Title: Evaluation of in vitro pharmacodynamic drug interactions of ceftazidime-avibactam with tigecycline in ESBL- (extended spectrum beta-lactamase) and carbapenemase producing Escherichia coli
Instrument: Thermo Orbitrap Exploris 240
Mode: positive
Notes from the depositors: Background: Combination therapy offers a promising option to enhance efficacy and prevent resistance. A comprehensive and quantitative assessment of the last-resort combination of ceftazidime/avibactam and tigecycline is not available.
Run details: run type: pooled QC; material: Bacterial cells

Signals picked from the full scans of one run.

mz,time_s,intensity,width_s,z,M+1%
328.2228,417,5.5e5,6,-,-
304.1323,417,5.3e5,6,-,-
346.1969,418,3.0e6,6,1,18
187.1076,418,2.9e6,21,-,-
570.3124,418,2.1e6,5,-,-
240.1341,418,1.6e6,8,1,16
636.3262,418,6.4e5,5,-,-
425.1793,418,5.8e5,19,-,-
195.0875,419,1.8e6,10,-,-
409.2054,419,1.5e6,15,-,-
503.2708,419,6.5e5,4,-,-
240.1170,419,5.8e5,19,-,-
366.1767,420,1.9e6,8,1,16
507.2443,420,1.7e6,18,-,-
442.1969,420,1.5e6,6,-,-
451.2182,420,1.1e6,5,1,24
513.2372,420,1.1e6,6,-,-
384.1548,420,5.2e5,6,-,-
275.1235,421,1.9e6,5,-,-
237.0868,422,5.3e6,10,1,12
495.2444,423,2.2e6,6,1,20
400.2188,423,1.4e6,11,1,29
431.2497,423,8.1e5,13,1,21
177.1021,423,7.3e5,6,-,-
281.1605,424,2.3e6,8,1,16
509.2601,425,1.2e6,6,1,29
491.2527,425,8.9e5,6,1,23
374.1920,425,5.6e5,7,-,-
347.1710,425,5.2e5,8,-,-
378.1691,426,3.6e6,6,1,17
71.0683,426,1.7e6,8,-,-
267.1337,426,1.3e6,7,1,13
599.3390,426,1.3e6,12,1,29
246.1446,426,1.0e6,6,-,-
229.1427,426,5.5e5,6,-,-
382.1970,426,3.7e6,8,1,18
317.1817,426,5.6e5,7,-,-
459.2557,426,5.3e5,6,-,-
217.1181,427,1.1e6,17,-,-
566.2925,427,9.6e5,8,1,28
417.1800,427,7.2e5,6,-,-
104.0527,428,1.9e6,7,-,-
302.1820,428,1.0e6,6,-,-
477.2370,428,1.0e6,9,1,29
470.2606,428,8.9e5,6,-,-
173.0919,428,8.9e5,6,-,-
304.1687,428,7.8e5,11,1,23
339.1661,428,6.9e5,7,-,-
310.1759,428,6.5e5,11,-,-
334.1970,428,6.0e5,6,-,-
353.1819,428,5.6e5,5,-,-
272.1967,429,6.0e6,6,1,12
399.2348,429,5.7e6,6,1,19
214.1266,429,4.3e6,27,-,-
358.1606,429,2.1e6,5,1,12
496.2872,429,2.0e6,10,1,23
74.0599,429,5.8e5,16,-,-
571.3442,429,5.5e5,6,-,-
371.2285,430,1.3e6,6,1,21
463.2158,430,1.2e6,9,1,25
489.2549,430,9.9e5,19,-,-
356.1450,430,8.3e5,7,-,-
286.1759,430,5.7e5,16,-,-
513.2815,431,3.8e6,9,1,34
313.1214,431,1.6e6,7,1,12
171.1127,431,1.2e6,7,-,-
230.0922,431,9.8e5,14,-,-
189.1278,432,5.2e5,6,-,-
143.1177,433,3.0e6,7,1,10
523.2393,433,1.6e6,5,1,26
321.1684,433,9.9e5,6,-,-
189.1175,433,5.7e5,5,-,-
557.2599,434,4.9e6,5,1,36
70.0638,434,3.4e6,6,-,-
280.1308,434,2.1e6,6,-,-
220.1309,434,1.1e6,10,-,-
69.7839,434,7.5e5,4,-,-
301.1153,435,8.2e5,6,-,-
60.0433,435,6.4e5,8,-,-
622.3072,435,5.9e5,5,-,-
279.1455,436,1.5e6,5,-,-
568.2968,436,1.2e6,7,1,31
607.3076,436,6.8e5,5,-,-
447.2445,437,4.8e6,6,1,20
571.4169,437,2.6e6,7,1,31
219.1268,437,1.2e6,11,-,-
71.0683,437,8.1e5,20,-,-
358.1605,437,7.1e5,4,-,-
74.0599,437,6.0e5,11,-,-
493.2377,437,5.8e5,14,-,-
329.1816,438,5.8e6,7,1,16
692.3602,438,2.1e6,5,1,47
527.2815,438,1.5e6,23,1,23
260.1603,438,1.3e6,6,-,-
400.2187,438,1.2e6,7,1,20
475.2394,438,9.7e5,6,-,-
472.2593,438,6.3e5,14,-,-
357.2130,439,1.3e6,24,1,20
360.1546,439,8.8e5,6,-,-
276.1340,439,5.7e5,5,-,-
351.1637,439,5.4e5,6,-,-
244.1288,439,5.1e5,4,-,-
626.3498,439,3.7e6,6,1,32
452.1901,439,3.0e6,6,1,22
69.0697,439,1.5e6,6,-,-
404.2264,439,1.5e6,5,-,-
251.1136,439,1.4e6,6,-,-
795.4709,439,1.0e6,6,1,48
302.1707,439,9.8e5,20,1,28
305.1128,439,9.4e5,6,-,-
174.1316,439,9.1e5,9,-,-
285.1013,439,8.9e5,8,-,-
291.1548,439,8.0e5,6,-,-
827.4609,439,6.4e5,4,-,-
594.3600,439,6.0e5,6,-,-
685.4230,439,5.4e5,5,-,-
158.0810,439,5.4e5,15,-,-
652.3410,439,5.3e5,4,-,-
272.1967,440,5.0e6,6,1,14
338.1708,440,2.8e6,6,1,16
613.3659,440,1.8e6,5,1,36
304.1686,440,1.2e6,5,-,-
468.2811,440,9.9e5,14,1,31
383.2409,440,7.3e5,6,-,-
498.1382,440,7.2e5,5,-,-
303.2023,440,7.1e5,7,-,-
353.1817,440,5.8e5,8,-,-
283.1261,441,2.1e6,7,1,12
173.0919,441,1.6e6,6,-,-
175.0898,441,1.2e6,5,-,-
385.2190,441,8.0e5,6,1,33
274.1759,441,6.6e5,12,-,-
152.0540,441,5.4e5,8,-,-
192.0865,442,3.9e6,12,1,9
410.2029,442,1.9e6,5,1,18
428.2136,442,1.3e6,6,1,28
225.1232,442,1.0e6,7,-,-
331.2086,442,9.5e5,6,-,-
373.2078,442,7.7e5,7,-,-
127.0864,442,6.1e5,5,-,-
521.2810,442,5.5e5,5,-,-
409.1714,443,2.2e6,12,1,21
330.0594,443,1.9e6,5,1,12
90.0548,443,1.6e6,51,-,-
365.1817,443,7.3e5,6,-,-
458.1917,443,6.0e5,6,-,-
197.1283,444,3.0e6,7,1,10
120.0653,444,1.0e6,77,-,-
404.1789,444,9.1e5,6,-,-
242.1496,444,8.3e5,6,-,-
500.3550,444,7.5e5,7,1,36
471.2555,445,2.5e6,13,-,-
401.2867,445,2.1e6,7,-,-
387.1395,445,8.2e5,5,-,-
461.2601,445,6.8e5,5,-,-
452.2134,445,6.6e5,7,-,-
116.0680,445,6.5e5,17,-,-
594.3123,445,6.2e5,5,-,-
506.3330,445,6.0e5,6,-,-
117.0738,446,5.2e6,5,1,3
526.3229,446,2.0e6,12,-,-
371.2286,446,1.8e6,6,1,19
612.3343,446,7.2e5,25,1,39
454.3020,446,7.1e5,22,-,-
154.0861,446,6.7e5,18,-,-
460.3126,447,4.4e6,5,1,21
299.1000,447,1.5e6,5,-,-
313.1213,447,1.2e6,7,-,-
440.2137,447,9.8e5,6,1,22
502.2866,447,8.2e5,4,-,-
581.3286,448,4.3e6,4,1,29
312.1527,448,2.9e6,5,1,12
509.2113,448,2.4e6,4,1,30
376.1266,448,2.1e6,5,-,-
489.3025,448,2.0e6,4,-,-
400.2076,448,1.8e6,7,1,20
74.0599,448,1.5e6,5,-,-
143.0813,448,1.3e6,7,-,-
271.1529,448,1.0e6,4,-,-
241.1157,448,8.9e5,5,-,-
373.2806,448,8.6e5,14,1,19
565.2371,448,8.1e5,4,-,-
438.1744,448,7.3e5,3,-,-
351.0773,448,5.8e5,7,-,-
155.1177,448,5.2e5,6,-,-
183.1126,449,6.5e6,5,1,10
452.1902,449,3.2e6,6,1,22
219.1392,449,1.4e6,5,-,-
291.0740,449,7.3e5,4,-,-
396.1641,449,6.7e5,4,-,-
650.2898,449,5.8e5,7,-,-
275.1387,449,5.7e5,5,-,-
293.1626,449,5.4e5,5,-,-
513.1719,450,4.0e6,3,-,-
622.1646,450,2.3e6,3,-,-
366.0825,450,2.2e6,4,-,-
346.1970,450,2.0e6,7,1,19
219.1268,450,8.1e5,6,-,-
219.1281,450,6.7e5,6,-,-
507.2113,450,6.2e5,5,1,19
